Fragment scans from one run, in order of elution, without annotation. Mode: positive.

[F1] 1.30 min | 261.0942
261.0938 1.000 | 243.0476 0.403 | 229.0321 0.224 | 201.0373 0.024 | 169.0107 0.022 | 181.0469 0.021 | 171.0263 0.019 | 86.0966 0.016

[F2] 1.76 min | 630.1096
394.0560 1.000 | 364.0090 0.530 | 438.0456 0.506 | 348.0506 0.472 | 263.9924 0.406 | 199.9765 0.367 | 306.0026 0.343 | 318.0032 0.277 | 253.9870 0.179 | 175.9768 0.142 | 217.9872 0.126 | 227.9718 0.124 | 235.9977 0.114 | 264.9999 0.103 | 157.9662 0.101 | 229.9870 0.085 | 131.9506 0.083 | 361.9918 0.083

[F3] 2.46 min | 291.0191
103.0240 1.000 | 157.0347 0.931 | 229.0194 0.713 | 173.0296 0.621 | 131.0189 0.586 | 121.0346 0.464 | 201.0244 0.425 | 147.0139 0.344 | 273.0090 0.312 | 129.0397 0.264 | 175.0452 0.253 | 185.0296 0.208 | 219.0352 0.191 | 147.0502 0.182 | 291.0195 0.178 | 149.0296 0.161 | 183.0138 0.149 | 193.0191 0.140

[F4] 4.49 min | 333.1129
230.0449 1.000 | 333.1154 0.792 | 304.0810 0.648 | 184.0395 0.151 | 286.0705 0.137 | 214.0499 0.116 | 186.0550 0.107 | 287.1103 0.063 | 171.0629 0.053 | 240.0655 0.052 | 301.0891 0.049

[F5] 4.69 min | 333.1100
230.0449 1.000 | 304.0810 0.673 | 286.0706 0.148 | 184.0394 0.145 | 301.0890 0.114 | 214.0500 0.097 | 186.0551 0.095 | 240.0660 0.059

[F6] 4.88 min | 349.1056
349.1008 1.000 | 287.1020 0.610 | 241.0970 0.294 | 331.0921 0.270 | 321.0854 0.178 | 237.0277 0.163 | 269.0909 0.129 | 296.0392 0.124 | 231.0766 0.113 | 160.0757 0.109 | 187.0869 0.096 | 305.1126 0.091 | 219.0174 0.086 | 185.0709 0.077 | 303.0742 0.072 | 245.0917 0.060 | 240.0889 0.055 | 186.0551 0.047

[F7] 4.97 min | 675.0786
375.0273 1.000 | 357.0166 0.844 | 282.9791 0.364 | 300.9895 0.180 | 264.9686 0.117 | 449.0640 0.093 | 201.0072 0.076 | 149.0123 0.073 | 161.0124 0.071 | 565.0225 0.070 | 296.9948 0.052 | 143.0019 0.050 | 339.0061 0.048 | 398.0431 0.045 | 182.9963 0.044

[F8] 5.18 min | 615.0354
161.0122 1.000 | 205.0020 0.484 | 143.0016 0.449 | 404.9977 0.438 | 423.0082 0.397 | 223.0127 0.359 | 248.9916 0.293 | 267.0021 0.265 | 186.9914 0.236 | 134.9964 0.184 | 84.9598 0.165 | 317.0177 0.129 | 179.0228 0.125 | 116.9859 0.121 | 162.9916 0.102 | 177.0071 0.098 | 124.9909 0.084 | 361.0079 0.081

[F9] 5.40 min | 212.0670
111.0020 1.000 | 156.9971 0.647 | 120.0074 0.476 | 98.0125 0.458 | 143.0105 0.447 | 134.0048 0.373 | 144.0073 0.354 | 166.0024 0.347 | 101.9967 0.281 | 177.0068 0.274 | 158.9958 0.247 | 189.0051 0.237 | 89.0071 0.185 | 202.9862 0.173 | 153.0127 0.135 | 179.9996 0.129 | 167.9998 0.117 | 124.9995 0.112

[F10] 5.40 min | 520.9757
161.0122 1.000 | 205.0020 0.438 | 143.0016 0.415 | 248.9917 0.402 | 267.0021 0.348 | 404.9980 0.338 | 223.0127 0.313 | 423.0085 0.256 | 346.9594 0.239 | 186.9916 0.188 | 134.9964 0.161 | 84.9598 0.156 | 328.9490 0.130 | 177.0069 0.117 | 317.0175 0.116 | 162.9918 0.112 | 116.9857 0.102 | 179.0228 0.100

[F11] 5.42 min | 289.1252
289.1252 1.000 | 243.0475 0.274 | 157.0473 0.225 | 127.0389 0.112 | 271.1441 0.026 | 98.9843 0.023 | 113.9639 0.018 | 245.1286 0.018 | 132.9780 0.017 | 150.9689 0.017

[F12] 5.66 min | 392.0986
230.0457 1.000 | 392.0987 0.528 | 149.0234 0.313 | 184.0403 0.235

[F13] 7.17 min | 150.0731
127.0704 1.000 | 105.0614 0.153 | 122.0193 0.096 | 122.0600 0.041

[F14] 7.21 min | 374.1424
212.0893 1.000 | 374.1423 0.929 | 166.0839 0.572

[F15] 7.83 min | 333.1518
333.1516 1.000 | 230.0449 0.745 | 304.0810 0.560 | 184.0394 0.125 | 286.0705 0.100 | 187.0867 0.092 | 186.0550 0.076 | 214.0499 0.075 | 160.0758 0.055 | 240.0656 0.044

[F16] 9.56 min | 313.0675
185.0711 1.000 | 251.0702 0.648 | 223.0756 0.622 | 213.0660 0.358 | 295.0596 0.336 | 269.0807 0.257 | 205.0650 0.243 | 233.0599 0.220 | 249.0546 0.197 | 167.0605 0.188 | 277.0493 0.167 | 221.0599 0.099 | 160.0521 0.096 | 181.0649 0.081 | 195.0805 0.045

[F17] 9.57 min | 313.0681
251.0702 1.000 | 223.0755 0.942 | 185.0710 0.894 | 295.0595 0.509 | 269.0805 0.384 | 205.0649 0.373 | 233.0597 0.331 | 249.0544 0.301 | 213.0659 0.292 | 277.0492 0.256 | 167.0603 0.166 | 160.0519 0.159 | 221.0599 0.147 | 181.0648 0.127 | 195.0807 0.065 | 267.0651 0.054 | 177.0698 0.054 | 234.0672 0.042

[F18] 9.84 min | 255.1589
81.0700 1.000 | 107.0855 0.891 | 135.1168 0.739 | 163.1117 0.736 | 255.1568 0.710 | 93.0699 0.402 | 109.0648 0.333 | 181.1223 0.328 | 79.0544 0.293 | 145.1011 0.272 | 139.1118 0.230 | 121.1011 0.209 | 105.0699 0.183 | 97.0648 0.172 | 95.0855 0.144 | 153.1273 0.136 | 109.1013 0.131 | 91.0542 0.103

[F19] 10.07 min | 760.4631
760.4652 1.000 | 264.1593 0.679 | 202.1227 0.166 | 118.0651 0.073 | 162.0912 0.063 | 220.1336 0.042 | 482.2394 0.031

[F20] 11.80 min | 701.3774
701.3718 1.000 | 539.3190 0.158 | 371.1679 0.142 | 353.1589 0.009

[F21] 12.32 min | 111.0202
88.0043 1.000 | 97.0095 0.614 | 87.0041 0.063

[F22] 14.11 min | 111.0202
88.0043 1.000 | 97.0096 0.700 | 87.0041 0.076 | 93.0700 0.063 | 106.0149 0.048

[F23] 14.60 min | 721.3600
721.3588 1.000 | 83.0857 0.191 | 505.3994 0.127 | 533.2559 0.056 | 526.5522 0.029 | 503.2427 0.028 | 500.6065 0.028 | 122.8489 0.023

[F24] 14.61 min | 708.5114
495.2657 1.000 | 607.3926 0.699 | 327.0786 0.657 | 663.4550 0.623 | 383.1415 0.606 | 439.2028 0.584 | 551.3276 0.542 | 328.0824 0.053 | 251.0465 0.049 | 702.7385 0.040

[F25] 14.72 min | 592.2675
592.2676 1.000 | 459.2171 0.509 | 533.2546 0.415 | 460.2224 0.278 | 504.2473 0.196 | 461.2319 0.098 | 433.2389 0.087 | 532.2454 0.078 | 519.2357 0.076 | 445.1977 0.063 | 431.1775 0.047 | 503.2503 0.047 | 473.2348 0.042 | 491.2441 0.039 | 505.2188 0.038 | 520.2467 0.033 | 446.2135 0.033 | 577.2433 0.028

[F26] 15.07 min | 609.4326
549.2772 1.000 | 609.4348 0.436 | 462.2356 0.108 | 93.0700 0.102 | 475.2427 0.083 | 541.5329 0.082 | 149.1460 0.082

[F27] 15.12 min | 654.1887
594.1691 1.000 | 494.1515 0.666 | 521.1346 0.200 | 654.1859 0.169 | 506.1137 0.087 | 522.1334 0.086 | 520.1323 0.079 | 537.1737 0.070 | 174.0015 0.042 | 503.9577 0.041

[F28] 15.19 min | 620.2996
620.2996 1.000 | 459.2175 0.487 | 561.2862 0.253 | 519.2360 0.208 | 588.2730 0.108 | 460.2244 0.087 | 461.2322 0.075 | 433.2386 0.069 | 560.2776 0.046 | 605.2762 0.045 | 445.1938 0.040 | 473.2346 0.035 | 533.2485 0.033 | 487.2144 0.032 | 431.1768 0.024 | 545.2594 0.021

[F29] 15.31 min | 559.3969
559.3970 1.000 | 303.1553 0.124 | 247.1317 0.103 | 520.4525 0.030 | 172.9278 0.029 | 295.9094 0.028 | 434.4933 0.026

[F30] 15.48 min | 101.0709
79.0180 1.000 | 101.0710 0.862 | 88.0232 0.461 | 70.0128 0.170 | 74.9755 0.057 | 84.0889 0.046 | 72.0810 0.042

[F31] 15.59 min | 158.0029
125.0025 1.000 | 97.0076 0.687 | 106.9919 0.327 | 78.9972 0.082 | 112.1120 0.063 | 112.0757 0.042

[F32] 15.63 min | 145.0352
122.0192 1.000 | 121.9661 0.458 | 97.0076 0.172 | 99.0440 0.170 | 71.0494 0.042 | 100.0756 0.040

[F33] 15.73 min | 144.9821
122.0192 1.000 | 121.9661 0.250 | 97.0076 0.172 | 99.0440 0.166

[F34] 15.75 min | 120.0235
97.0076 1.000 | 120.0236 0.899 | 102.0913 0.231 | 78.9972 0.107 | 78.9307 0.052 | 102.0132 0.051 | 96.9411 0.045

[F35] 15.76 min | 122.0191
122.0192 1.000 | 79.0181 0.920 | 88.0232 0.487 | 97.0076 0.386 | 70.0128 0.134 | 80.9315 0.087 | 116.9660 0.060 | 78.9973 0.053 | 98.9419 0.045 | 99.0032 0.038

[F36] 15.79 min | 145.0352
122.0192 1.000 | 121.9661 0.229 | 99.0440 0.198 | 97.0076 0.168 | 71.0494 0.048 | 127.0388 0.043

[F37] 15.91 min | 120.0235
97.0076 1.000 | 120.0236 0.931 | 102.0914 0.136 | 78.9972 0.106 | 102.0131 0.055

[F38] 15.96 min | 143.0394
120.0236 1.000 | 97.0076 0.421 | 78.9972 0.059 | 102.0129 0.046

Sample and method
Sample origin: Solanum lycopersicum
MS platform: Q Exactive
Run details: extract: methanol-water (1:1); method: Scherzo column, positive ESI, Q Exactive; material: Seedling; time: 2 days post planting
Data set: Tomato Endophyte Positive Mode
